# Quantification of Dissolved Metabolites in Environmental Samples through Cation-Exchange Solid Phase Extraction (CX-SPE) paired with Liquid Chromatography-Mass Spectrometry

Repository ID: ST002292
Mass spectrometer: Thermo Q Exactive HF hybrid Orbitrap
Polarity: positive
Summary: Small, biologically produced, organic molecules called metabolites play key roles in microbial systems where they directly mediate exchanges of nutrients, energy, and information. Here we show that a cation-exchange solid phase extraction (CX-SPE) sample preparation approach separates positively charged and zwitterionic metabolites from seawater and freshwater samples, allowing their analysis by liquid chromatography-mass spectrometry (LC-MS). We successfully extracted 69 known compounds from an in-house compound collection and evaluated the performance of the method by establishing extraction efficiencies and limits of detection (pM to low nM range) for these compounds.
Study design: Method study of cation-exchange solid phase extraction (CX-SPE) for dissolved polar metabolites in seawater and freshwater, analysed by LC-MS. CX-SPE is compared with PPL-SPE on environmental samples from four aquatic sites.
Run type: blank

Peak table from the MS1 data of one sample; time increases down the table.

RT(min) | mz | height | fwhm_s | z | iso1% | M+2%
12.40 | 130.958 | 1.5e4 | 36 | - | - | -
12.40 | 106.065 | 1.5e4 | 13 | - | - | -
12.40 | 147.055 | 1.4e4 | 81 | - | - | -
12.40 | 214.127 | 1.4e4 | 22 | - | - | -
12.42 | 304.900 | 1.8e4 | 65 | - | - | -
12.43 | 106.053 | 3.7e4 | 164 | - | - | -
12.43 | 340.041 | 2.2e4 | 121 | - | - | -
12.43 | 131.126 | 1.5e4 | 8 | - | - | -
12.43 | 121.076 | 1.5e4 | 15 | - | - | -
12.45 | 292.876 | 3.8e4 | 60 | - | - | -
12.45 | 382.877 | 3.1e4 | 79 | - | - | -
12.45 | 322.910 | 2.8e4 | 73 | - | - | -
12.45 | 209.154 | 1.9e4 | 109 | - | - | -
12.45 | 294.875 | 1.6e4 | 20 | - | - | -
12.45 | 452.322 | 1.4e4 | 99 | - | - | -
12.47 | 144.081 | 1.5e4 | 21 | - | - | -
12.47 | 354.026 | 1.4e4 | 85 | - | - | -
12.47 | 424.024 | 1.4e4 | 21 | - | - | -
12.49 | 317.997 | 1.5e4 | 70 | - | - | -
12.49 | 380.874 | 1.5e4 | 22 | - | - | -
12.50 | 262.900 | 1.5e4 | 59 | - | - | -
12.50 | 140.107 | 1.4e4 | 28 | - | - | -
12.52 | 402.883 | 1.7e4 | 59 | - | - | -
12.52 | 108.045 | 1.6e4 | 23 | - | - | -
12.53 | 232.912 | 2.4e4 | 12 | - | - | -
12.53 | 290.884 | 1.7e4 | 45 | - | - | -
12.58 | 133.064 | 2.1e4 | 110 | - | - | -
12.60 | 587.249 | 4.0e4 | 79 | 2 | 58 | -
12.60 | 100.040 | 1.6e4 | 53 | - | - | -
12.62 | 413.266 | 1.4e4 | 18 | - | - | -
12.63 | 229.072 | 1.8e4 | 6 | - | - | -
12.65 | 483.110 | 1.1e5 | 11 | - | - | -
12.65 | 461.128 | 8.9e4 | 12 | - | - | -
12.65 | 435.105 | 8.0e4 | 12 | - | - | -
12.65 | 379.150 | 3.3e4 | 13 | - | - | -
12.65 | 505.092 | 3.0e4 | 10 | - | - | -
12.65 | 437.101 | 2.6e4 | 13 | - | - | -
12.65 | 374.195 | 2.2e4 | 11 | - | - | -
12.65 | 610.215 | 2.2e4 | 8 | - | - | -
12.65 | 477.104 | 1.9e4 | 8 | - | - | -
